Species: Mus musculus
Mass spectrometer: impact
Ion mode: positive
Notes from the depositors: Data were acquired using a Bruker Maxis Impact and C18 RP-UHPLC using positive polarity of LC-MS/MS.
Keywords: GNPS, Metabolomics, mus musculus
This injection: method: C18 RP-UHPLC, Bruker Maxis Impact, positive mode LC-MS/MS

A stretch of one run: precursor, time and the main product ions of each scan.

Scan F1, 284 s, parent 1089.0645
640.3609 100
392.1892 83
410.1994 58
491.2572 54
323.1681 52
641.3635 41
395.2248 30
120.0798 27
526.2642 24
673.3295 22

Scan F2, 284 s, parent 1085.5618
640.3600 100
392.1898 93
491.2576 67
323.1690 66
410.2006 61
840.4743 38
641.3652 33
526.2653 31
120.0799 30
395.2258 28

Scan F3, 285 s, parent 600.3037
120.0796 100
295.1410 60
267.1465 59
227.1003 55
166.0846 34
394.2088 27
217.1327 25
245.1255 22
199.1062 17
265.1502 15

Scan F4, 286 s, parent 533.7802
120.0801 100
180.1002 70
227.1009 47
217.1311 36
245.1269 35
219.1467 27
199.1062 19
326.1695 16
169.0946 16
247.1420 15

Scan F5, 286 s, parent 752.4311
261.1571 100
231.1684 70
233.1626 68
374.2411 55
86.0965 39
120.0796 33
292.1269 27
136.0744 27
183.1467 23
405.2083 19

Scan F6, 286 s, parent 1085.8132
392.1903 100
640.3599 88
323.1690 76
410.2000 75
491.2563 56
120.0802 43
840.4727 37
641.3645 32
673.3303 29
395.2263 28

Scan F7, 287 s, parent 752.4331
261.1566 100
233.1624 69
231.1682 43
86.0956 39
374.2407 34
120.0794 30
292.1260 25
136.0739 21
405.2104 20
262.1595 19

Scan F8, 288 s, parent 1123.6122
601.3290 100
602.3326 33
1032.6008 20
638.3448 12
1033.6028 11
340.1584 11
455.2617 11
868.4567 8
260.1579 8
700.3971 7

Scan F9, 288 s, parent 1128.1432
601.3286 100
602.3312 62
340.1594 20
1128.1421 19
261.1579 19
827.9545 17
828.4576 17
1033.6019 16
455.2613 15
640.3578 15

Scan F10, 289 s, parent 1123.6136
601.3291 100
602.3319 36
1032.6001 18
340.1589 13
455.2614 12
638.3449 12
342.1791 10
640.3583 10
1033.6017 9
260.1580 8

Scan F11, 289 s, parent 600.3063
120.0798 100
227.1008 38
219.1472 37
247.1422 26
217.1304 23
166.0857 21
326.1673 20
245.1262 18
313.1507 18
471.2208 14

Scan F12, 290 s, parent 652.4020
261.1568 100
233.1623 94
120.0800 40
374.2397 24
279.1664 18
262.1599 17
234.1658 16
86.0958 11
408.2231 8
493.3126 7

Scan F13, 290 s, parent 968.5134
342.2355 100
211.1419 32
326.1680 31
183.1481 24
343.2397 22
197.1257 17
169.1318 16
658.8126 15
706.3545 11
551.7491 10

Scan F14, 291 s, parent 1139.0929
640.3606 100
392.1889 73
491.2563 63
410.1998 55
323.1681 54
641.3665 37
840.4722 31
509.2705 27
395.2252 25
673.3317 23

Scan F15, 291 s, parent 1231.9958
344.1785 100
583.3186 49
926.4895 34
638.3428 20
227.1004 18
927.4916 17
1032.5942 16
584.3220 14
345.1832 14
455.2607 12

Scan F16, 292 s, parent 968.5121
342.2361 100
340.1580 81
326.1685 80
475.2184 64
227.1006 59
263.1352 56
217.1320 54
235.1422 54
245.1265 51
226.1172 46

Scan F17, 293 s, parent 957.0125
583.3190 100
475.2180 83
227.1006 68
340.1584 68
326.1678 50
638.3440 38
453.2421 35
455.2601 33
249.1244 32
933.5312 31

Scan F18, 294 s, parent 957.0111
583.3187 100
475.2182 97
227.1003 80
340.1591 70
326.1678 50
638.3455 43
584.3229 37
455.2604 35
453.2415 34
249.1240 33

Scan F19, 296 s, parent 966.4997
340.1586 100
217.1320 93
475.2173 90
227.0998 82
235.1424 80
326.1692 63
136.0746 58
453.2411 58
263.1357 56
245.1261 55

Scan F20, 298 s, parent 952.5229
583.3179 100
457.2623 97
227.0999 96
340.1594 65
326.1696 53
455.2612 41
638.3439 39
933.5366 39
226.1165 38
453.2431 35

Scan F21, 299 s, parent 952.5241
583.3179 100
457.2622 83
227.1008 82
340.1589 65
326.1680 50
455.2610 36
226.1162 35
231.1682 34
933.5343 34
638.3455 34

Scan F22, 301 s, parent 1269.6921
457.2611 100
583.3187 66
1039.5735 37
227.1000 37
326.1683 34
638.3479 28
584.3248 26
1032.5941 25
458.2656 21
1040.5770 20

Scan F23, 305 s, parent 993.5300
640.3605 100
392.1905 86
583.3185 76
323.1685 73
120.0797 70
410.1984 64
326.1690 58
226.1170 54
340.1579 54
217.1308 48

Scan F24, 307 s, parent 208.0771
208.0776 100
165.0225 69
178.0300 42
193.0534 20
192.0473 8
179.0336 6
152.0155 5
167.0171 5
194.0551 4
165.9936 4

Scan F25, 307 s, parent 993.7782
640.3616 100
392.1883 76
120.0796 68
326.1699 60
583.3168 59
410.2017 52
323.1693 44
340.1566 42
129.1023 42
217.1311 38

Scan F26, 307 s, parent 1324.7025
622.2849 100
583.3195 96
326.1685 75
638.3466 54
1204.5999 51
1032.6050 48
227.1007 45
584.3203 42
1205.5997 33
1033.6006 29

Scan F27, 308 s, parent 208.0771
208.0769 100
165.0228 91
178.0300 44
193.0536 19
192.0466 18
166.0255 9
165.9933 4
152.0095 4
167.0186 4
179.0340 3

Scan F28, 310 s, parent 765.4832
261.1572 100
374.2406 59
233.1619 49
120.0803 25
521.3050 22
375.2433 17
262.1603 15
245.1834 13
86.0965 12
408.2215 11

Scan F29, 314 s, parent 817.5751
355.2602 100
373.2705 54
356.2634 28
374.2741 15
337.2497 4
357.2668 3
245.1511 2
375.2771 2

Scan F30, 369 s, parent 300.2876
282.2769 100
252.2675 56
264.2667 46
283.2810 13
265.2695 10
253.2695 10
95.0868 8
107.0844 7
83.0862 6
298.3462 5

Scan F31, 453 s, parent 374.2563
337.2035 100
131.0005 50
319.1921 40
149.0108 38
338.2072 18
112.0278 16
167.0212 13
109.1019 10
263.2360 10
95.0860 9

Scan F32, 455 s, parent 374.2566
337.2036 100
131.0011 45
319.1942 33
112.0283 28
149.0110 24
338.2063 18
95.0853 14
167.0217 13
320.1985 11
133.1015 9

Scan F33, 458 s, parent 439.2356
337.2030 100
319.1909 39
338.2052 15
355.2154 11
320.1984 9

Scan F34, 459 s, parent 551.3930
374.2559 100
337.2032 66
374.7577 57
197.1183 43
319.1939 29
206.1235 27
131.0010 23
149.0109 22
243.1420 20
338.2078 16

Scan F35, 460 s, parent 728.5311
377.2645 100
374.2566 53
374.7580 29
378.2685 14
375.2571 9
197.1181 8
337.2038 7
243.1409 5
206.1236 4
374.3018 3

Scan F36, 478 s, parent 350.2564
331.2137 100
313.2048 71
131.0010 45
149.0131 35
295.1920 31
223.0474 27
112.0288 19
167.0214 18
314.2094 15
332.2169 12

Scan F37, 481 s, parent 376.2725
339.2190 100
112.0280 52
321.2068 36
131.0007 35
223.0477 33
149.0112 24
340.2231 23
357.2269 15
121.0334 10
322.2116 10

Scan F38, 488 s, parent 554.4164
376.2729 100
339.2177 48
244.1489 40
376.7753 35
321.2092 17
377.2732 13
223.0474 12
357.2284 11
340.2195 9
339.2872 9
